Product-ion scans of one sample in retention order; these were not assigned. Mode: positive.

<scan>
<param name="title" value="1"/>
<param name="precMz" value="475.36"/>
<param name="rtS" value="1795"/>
<peaks>
<p Mz="458.3789" abundance="94"/>
<p Mz="457.6503" abundance="16"/>
<p Mz="456.6947" abundance="2"/>
<p Mz="419.2703" abundance="100"/>
<p Mz="418.3124" abundance="29"/>
<p Mz="417.3502" abundance="3"/>
<p Mz="363.2598" abundance="2"/>
</peaks>
</scan>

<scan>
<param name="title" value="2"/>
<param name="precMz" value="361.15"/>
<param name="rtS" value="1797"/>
<peaks>
<p Mz="319.1084" abundance="9"/>
<p Mz="307.1085" abundance="10"/>
<p Mz="305.0930" abundance="100"/>
<p Mz="263.0460" abundance="44"/>
<p Mz="251.0461" abundance="10"/>
<p Mz="211.0503" abundance="2"/>
<p Mz="192.1097" abundance="2"/>
<p Mz="191.1065" abundance="2"/>
<p Mz="123.1166" abundance="3"/>
<p Mz="109.1008" abundance="3"/>
</peaks>
</scan>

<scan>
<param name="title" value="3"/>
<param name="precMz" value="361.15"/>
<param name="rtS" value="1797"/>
<peaks>
<p Mz="343.2523" abundance="19"/>
<p Mz="319.0926" abundance="13"/>
<p Mz="307.1612" abundance="15"/>
<p Mz="306.0978" abundance="4"/>
<p Mz="305.1528" abundance="100"/>
<p Mz="277.2864" abundance="4"/>
<p Mz="263.1750" abundance="11"/>
<p Mz="235.2527" abundance="4"/>
<p Mz="193.1743" abundance="2"/>
<p Mz="151.1503" abundance="3"/>
</peaks>
</scan>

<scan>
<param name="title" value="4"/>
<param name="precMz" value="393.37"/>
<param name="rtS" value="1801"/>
<peaks>
<p Mz="393.3669" abundance="100"/>
<p Mz="376.2588" abundance="15"/>
<p Mz="351.3609" abundance="16"/>
<p Mz="335.3295" abundance="15"/>
<p Mz="151.1477" abundance="31"/>
<p Mz="137.1322" abundance="22"/>
<p Mz="123.1165" abundance="36"/>
<p Mz="111.1165" abundance="11"/>
<p Mz="109.1007" abundance="52"/>
<p Mz="95.0850" abundance="20"/>
</peaks>
</scan>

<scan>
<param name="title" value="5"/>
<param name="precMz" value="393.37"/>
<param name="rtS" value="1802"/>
<peaks>
<p Mz="376.2703" abundance="64"/>
<p Mz="375.3613" abundance="100"/>
<p Mz="357.3876" abundance="12"/>
<p Mz="337.3311" abundance="8"/>
<p Mz="335.3568" abundance="20"/>
<p Mz="281.2648" abundance="9"/>
<p Mz="233.2043" abundance="9"/>
<p Mz="193.2077" abundance="8"/>
<p Mz="123.0854" abundance="10"/>
<p Mz="109.0877" abundance="14"/>
</peaks>
</scan>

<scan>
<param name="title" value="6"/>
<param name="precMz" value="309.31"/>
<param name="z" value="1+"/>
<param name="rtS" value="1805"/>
<peaks>
<p Mz="293.2430" abundance="100"/>
<p Mz="291.2455" abundance="59"/>
<p Mz="275.2585" abundance="48"/>
<p Mz="251.2676" abundance="35"/>
<p Mz="165.1235" abundance="18"/>
<p Mz="137.1755" abundance="14"/>
<p Mz="125.1524" abundance="16"/>
<p Mz="123.1192" abundance="23"/>
<p Mz="111.1334" abundance="13"/>
<p Mz="109.1161" abundance="20"/>
</peaks>
</scan>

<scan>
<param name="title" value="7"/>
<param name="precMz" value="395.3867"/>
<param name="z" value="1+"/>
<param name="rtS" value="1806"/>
<peaks>
<p Mz="191.1792" abundance="25"/>
<p Mz="165.1635" abundance="26"/>
<p Mz="151.1478" abundance="65"/>
<p Mz="137.1323" abundance="52"/>
<p Mz="125.1321" abundance="25"/>
<p Mz="123.1166" abundance="73"/>
<p Mz="111.1165" abundance="66"/>
<p Mz="109.1009" abundance="100"/>
<p Mz="97.1007" abundance="60"/>
<p Mz="95.0851" abundance="44"/>
</peaks>
</scan>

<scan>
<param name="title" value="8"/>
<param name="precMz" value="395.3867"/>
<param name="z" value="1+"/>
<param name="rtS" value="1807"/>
<peaks>
<p Mz="377.4042" abundance="98"/>
<p Mz="359.4020" abundance="79"/>
<p Mz="193.2043" abundance="70"/>
<p Mz="165.1712" abundance="70"/>
<p Mz="151.1459" abundance="100"/>
<p Mz="137.1389" abundance="53"/>
<p Mz="125.1663" abundance="45"/>
<p Mz="123.1456" abundance="68"/>
<p Mz="109.1113" abundance="94"/>
<p Mz="95.1207" abundance="45"/>
</peaks>
</scan>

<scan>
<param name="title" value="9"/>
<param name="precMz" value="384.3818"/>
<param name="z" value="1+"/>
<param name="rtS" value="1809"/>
<peaks>
<p Mz="367.3705" abundance="20"/>
<p Mz="366.4148" abundance="100"/>
<p Mz="356.4388" abundance="10"/>
<p Mz="352.3437" abundance="3"/>
<p Mz="324.3799" abundance="11"/>
<p Mz="310.3539" abundance="3"/>
<p Mz="300.3446" abundance="21"/>
<p Mz="240.2187" abundance="3"/>
<p Mz="217.1847" abundance="4"/>
<p Mz="209.1569" abundance="3"/>
</peaks>
</scan>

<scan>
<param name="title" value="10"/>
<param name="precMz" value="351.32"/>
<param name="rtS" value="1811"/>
<peaks>
<p Mz="333.3147" abundance="100"/>
<p Mz="315.3467" abundance="22"/>
<p Mz="295.3067" abundance="10"/>
<p Mz="293.2518" abundance="15"/>
<p Mz="275.2693" abundance="14"/>
<p Mz="165.1088" abundance="12"/>
<p Mz="155.1216" abundance="8"/>
<p Mz="137.1389" abundance="12"/>
<p Mz="123.0750" abundance="13"/>
<p Mz="109.0615" abundance="11"/>
</peaks>
</scan>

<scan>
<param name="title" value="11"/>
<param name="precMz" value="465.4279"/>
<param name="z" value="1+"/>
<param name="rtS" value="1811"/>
<peaks>
<p Mz="447.4190" abundance="100"/>
<p Mz="429.4076" abundance="17"/>
<p Mz="151.1478" abundance="39"/>
<p Mz="140.1431" abundance="16"/>
<p Mz="137.1322" abundance="21"/>
<p Mz="123.1166" abundance="43"/>
<p Mz="111.1164" abundance="22"/>
<p Mz="109.1008" abundance="57"/>
<p Mz="97.1007" abundance="20"/>
<p Mz="95.0850" abundance="23"/>
</peaks>
</scan>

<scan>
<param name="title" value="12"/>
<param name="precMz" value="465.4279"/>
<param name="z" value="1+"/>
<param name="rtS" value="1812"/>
<peaks>
<p Mz="448.4780" abundance="4"/>
<p Mz="447.4638" abundance="100"/>
<p Mz="429.4450" abundance="13"/>
<p Mz="419.3796" abundance="4"/>
<p Mz="377.3125" abundance="2"/>
<p Mz="193.2017" abundance="3"/>
<p Mz="151.1357" abundance="4"/>
<p Mz="123.1014" abundance="2"/>
</peaks>
</scan>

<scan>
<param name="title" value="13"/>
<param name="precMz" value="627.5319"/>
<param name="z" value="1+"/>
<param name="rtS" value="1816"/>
<peaks>
<p Mz="627.5391" abundance="11"/>
<p Mz="610.3501" abundance="7"/>
<p Mz="609.3842" abundance="5"/>
<p Mz="343.3522" abundance="2"/>
<p Mz="342.1288" abundance="4"/>
<p Mz="341.2721" abundance="100"/>
<p Mz="339.3088" abundance="13"/>
<p Mz="269.2125" abundance="6"/>
<p Mz="203.1773" abundance="4"/>
<p Mz="185.0989" abundance="3"/>
</peaks>
</scan>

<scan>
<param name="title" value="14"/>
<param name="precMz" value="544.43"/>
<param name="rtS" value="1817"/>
<peaks>
<p Mz="527.3240" abundance="46"/>
<p Mz="526.4196" abundance="99"/>
<p Mz="509.4999" abundance="18"/>
<p Mz="508.6178" abundance="16"/>
<p Mz="488.3633" abundance="100"/>
<p Mz="487.4440" abundance="23"/>
<p Mz="486.5096" abundance="9"/>
<p Mz="457.3819" abundance="15"/>
<p Mz="432.3165" abundance="15"/>
<p Mz="390.4765" abundance="13"/>
</peaks>
</scan>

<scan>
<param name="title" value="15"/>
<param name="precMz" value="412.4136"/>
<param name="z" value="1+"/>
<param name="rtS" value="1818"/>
<peaks>
<p Mz="395.3212" abundance="100"/>
<p Mz="394.4231" abundance="53"/>
<p Mz="377.4393" abundance="6"/>
<p Mz="367.4291" abundance="9"/>
<p Mz="366.3082" abundance="4"/>
<p Mz="357.3422" abundance="7"/>
<p Mz="356.2885" abundance="24"/>
<p Mz="355.2433" abundance="5"/>
<p Mz="352.4047" abundance="5"/>
<p Mz="301.2980" abundance="6"/>
</peaks>
</scan>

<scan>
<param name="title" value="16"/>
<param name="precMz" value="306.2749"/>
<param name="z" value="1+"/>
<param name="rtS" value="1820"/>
<peaks>
<p Mz="306.2757" abundance="100"/>
<p Mz="288.2694" abundance="1"/>
<p Mz="275.2076" abundance="1"/>
<p Mz="271.2589" abundance="2"/>
<p Mz="264.0490" abundance="2"/>
<p Mz="250.0622" abundance="7"/>
<p Mz="212.2048" abundance="1"/>
<p Mz="212.1933" abundance="1"/>
<p Mz="198.8077" abundance="1"/>
<p Mz="123.1163" abundance="2"/>
</peaks>
</scan>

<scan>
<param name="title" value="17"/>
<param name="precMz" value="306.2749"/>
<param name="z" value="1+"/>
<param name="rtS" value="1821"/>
<peaks>
<p Mz="289.2528" abundance="60"/>
<p Mz="288.2299" abundance="100"/>
<p Mz="271.1335" abundance="14"/>
<p Mz="260.3223" abundance="16"/>
<p Mz="251.1592" abundance="72"/>
<p Mz="250.1879" abundance="39"/>
<p Mz="194.2141" abundance="14"/>
<p Mz="178.9029" abundance="35"/>
<p Mz="138.1829" abundance="16"/>
<p Mz="111.0767" abundance="15"/>
</peaks>
</scan>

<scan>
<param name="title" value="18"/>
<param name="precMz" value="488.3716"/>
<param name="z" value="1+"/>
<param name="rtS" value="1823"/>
<peaks>
<p Mz="345.2054" abundance="14"/>
<p Mz="251.1637" abundance="90"/>
<p Mz="233.1532" abundance="100"/>
<p Mz="209.1531" abundance="21"/>
<p Mz="205.1584" abundance="52"/>
<p Mz="195.1375" abundance="13"/>
<p Mz="191.1427" abundance="16"/>
<p Mz="163.1477" abundance="12"/>
<p Mz="149.0957" abundance="16"/>
<p Mz="135.0802" abundance="17"/>
</peaks>
</scan>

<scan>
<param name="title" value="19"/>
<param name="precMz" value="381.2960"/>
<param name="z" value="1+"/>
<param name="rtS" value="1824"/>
<peaks>
<p Mz="363.3631" abundance="100"/>
<p Mz="345.3788" abundance="21"/>
<p Mz="336.3331" abundance="10"/>
<p Mz="335.3496" abundance="18"/>
<p Mz="325.3516" abundance="26"/>
<p Mz="265.2847" abundance="7"/>
<p Mz="151.1786" abundance="10"/>
<p Mz="137.1537" abundance="9"/>
<p Mz="123.1404" abundance="21"/>
<p Mz="109.0961" abundance="9"/>
</peaks>
</scan>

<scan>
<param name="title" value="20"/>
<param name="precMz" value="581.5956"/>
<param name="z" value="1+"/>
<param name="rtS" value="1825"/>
<peaks>
<p Mz="581.5952" abundance="18"/>
<p Mz="564.4810" abundance="9"/>
<p Mz="563.5044" abundance="10"/>
<p Mz="525.3044" abundance="10"/>
<p Mz="371.0384" abundance="7"/>
<p Mz="298.3047" abundance="100"/>
<p Mz="284.2769" abundance="14"/>
<p Mz="255.2681" abundance="5"/>
<p Mz="228.1812" abundance="8"/>
<p Mz="227.1662" abundance="66"/>
</peaks>
</scan>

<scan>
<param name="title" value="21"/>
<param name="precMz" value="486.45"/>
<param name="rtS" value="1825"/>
<peaks>
<p Mz="486.4516" abundance="100"/>
<p Mz="402.2580" abundance="30"/>
<p Mz="384.2500" abundance="39"/>
<p Mz="351.1310" abundance="21"/>
<p Mz="300.1502" abundance="21"/>
<p Mz="249.1482" abundance="51"/>
<p Mz="233.1535" abundance="33"/>
<p Mz="123.1170" abundance="24"/>
<p Mz="110.0502" abundance="20"/>
<p Mz="109.1011" abundance="21"/>
</peaks>
</scan>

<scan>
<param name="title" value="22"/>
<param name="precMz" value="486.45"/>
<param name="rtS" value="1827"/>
<peaks>
<p Mz="470.3319" abundance="8"/>
<p Mz="469.3017" abundance="100"/>
<p Mz="468.3771" abundance="49"/>
<p Mz="450.3258" abundance="7"/>
<p Mz="441.4704" abundance="7"/>
<p Mz="431.3671" abundance="25"/>
<p Mz="430.3755" abundance="10"/>
<p Mz="423.4526" abundance="9"/>
<p Mz="402.3922" abundance="13"/>
<p Mz="384.3865" abundance="26"/>
</peaks>
</scan>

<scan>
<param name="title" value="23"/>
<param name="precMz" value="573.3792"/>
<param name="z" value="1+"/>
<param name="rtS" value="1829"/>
<peaks>
<p Mz="556.4995" abundance="8"/>
<p Mz="555.4674" abundance="100"/>
<p Mz="554.8453" abundance="16"/>
<p Mz="517.3707" abundance="8"/>
<p Mz="515.4583" abundance="11"/>
<p Mz="485.4373" abundance="4"/>
<p Mz="461.3862" abundance="13"/>
<p Mz="287.3589" abundance="20"/>
<p Mz="286.2804" abundance="23"/>
<p Mz="203.1756" abundance="4"/>
</peaks>
</scan>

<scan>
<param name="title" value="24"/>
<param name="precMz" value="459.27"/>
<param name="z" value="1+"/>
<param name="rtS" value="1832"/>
<peaks>
<p Mz="459.2640" abundance="5"/>
<p Mz="403.2356" abundance="42"/>
<p Mz="403.1970" abundance="63"/>
<p Mz="402.2264" abundance="18"/>
<p Mz="347.1398" abundance="100"/>
<p Mz="346.1639" abundance="10"/>
<p Mz="291.0773" abundance="52"/>
<p Mz="197.0357" abundance="11"/>
<p Mz="149.0593" abundance="4"/>
<p Mz="123.1168" abundance="3"/>
</peaks>
</scan>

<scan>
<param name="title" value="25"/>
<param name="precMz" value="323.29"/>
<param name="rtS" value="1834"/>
<peaks>
<p Mz="306.3237" abundance="12"/>
<p Mz="305.3086" abundance="100"/>
<p Mz="287.2963" abundance="10"/>
<p Mz="277.3298" abundance="13"/>
<p Mz="265.2968" abundance="9"/>
<p Mz="239.2065" abundance="10"/>
<p Mz="225.1245" abundance="10"/>
<p Mz="165.1608" abundance="10"/>
<p Mz="137.1420" abundance="9"/>
<p Mz="123.1444" abundance="10"/>
</peaks>
</scan>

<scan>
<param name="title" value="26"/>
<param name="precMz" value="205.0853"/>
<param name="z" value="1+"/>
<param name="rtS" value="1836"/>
<peaks>
<p Mz="188.0570" abundance="3"/>
<p Mz="187.1693" abundance="11"/>
<p Mz="177.2149" abundance="4"/>
<p Mz="163.9542" abundance="3"/>
<p Mz="163.1502" abundance="7"/>
<p Mz="149.0340" abundance="100"/>
<p Mz="95.1000" abundance="5"/>
</peaks>
</scan>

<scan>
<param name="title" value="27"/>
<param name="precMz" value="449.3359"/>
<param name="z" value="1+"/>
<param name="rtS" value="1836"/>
<peaks>
<p Mz="432.2942" abundance="7"/>
<p Mz="431.4027" abundance="100"/>
<p Mz="413.3572" abundance="13"/>
<p Mz="403.3634" abundance="5"/>
<p Mz="393.1971" abundance="11"/>
<p Mz="391.3454" abundance="18"/>
<p Mz="389.4328" abundance="8"/>
<p Mz="375.3629" abundance="4"/>
<p Mz="123.0750" abundance="7"/>
<p Mz="109.1369" abundance="4"/>
</peaks>
</scan>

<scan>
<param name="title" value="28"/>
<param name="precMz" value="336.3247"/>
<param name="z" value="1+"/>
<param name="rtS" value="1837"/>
<peaks>
<p Mz="336.3257" abundance="100"/>
<p Mz="319.3042" abundance="61"/>
<p Mz="318.3413" abundance="13"/>
<p Mz="301.2835" abundance="23"/>
<p Mz="240.2087" abundance="3"/>
<p Mz="226.2175" abundance="4"/>
<p Mz="220.2739" abundance="3"/>
<p Mz="210.1594" abundance="3"/>
<p Mz="192.2341" abundance="3"/>
<p Mz="184.1842" abundance="3"/>
</peaks>
</scan>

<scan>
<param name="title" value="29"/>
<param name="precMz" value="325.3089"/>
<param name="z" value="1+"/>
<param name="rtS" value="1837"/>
<peaks>
<p Mz="307.2971" abundance="72"/>
<p Mz="149.1318" abundance="37"/>
<p Mz="137.1323" abundance="46"/>
<p Mz="135.1164" abundance="43"/>
<p Mz="135.0802" abundance="54"/>
<p Mz="123.1165" abundance="72"/>
<p Mz="111.1165" abundance="93"/>
<p Mz="109.1009" abundance="100"/>
<p Mz="97.1006" abundance="94"/>
<p Mz="95.0851" abundance="71"/>
</peaks>
</scan>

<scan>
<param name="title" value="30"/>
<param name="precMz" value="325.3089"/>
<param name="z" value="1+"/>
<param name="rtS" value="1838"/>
<peaks>
<p Mz="307.2649" abundance="100"/>
<p Mz="289.2634" abundance="14"/>
<p Mz="269.2018" abundance="16"/>
<p Mz="255.2438" abundance="13"/>
<p Mz="241.1943" abundance="16"/>
<p Mz="227.1577" abundance="14"/>
<p Mz="213.1388" abundance="15"/>
<p Mz="199.1393" abundance="13"/>
<p Mz="185.1494" abundance="9"/>
<p Mz="171.1801" abundance="8"/>
</peaks>
</scan>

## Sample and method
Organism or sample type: Homo sapiens
Instrument: LTQ Orbitrap Velos
Sample: extract: MPLEx chloroform phase (lipids); time: 0 h; method: lipidomics, positive mode, HSS T3 column, LTQ Orbitrap Velos; material: primary human microvascular endothelial cells; treatment: icMERS-CoV infection
Title: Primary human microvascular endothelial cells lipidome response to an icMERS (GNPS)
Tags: omics, lipidomics, MERS-CoV
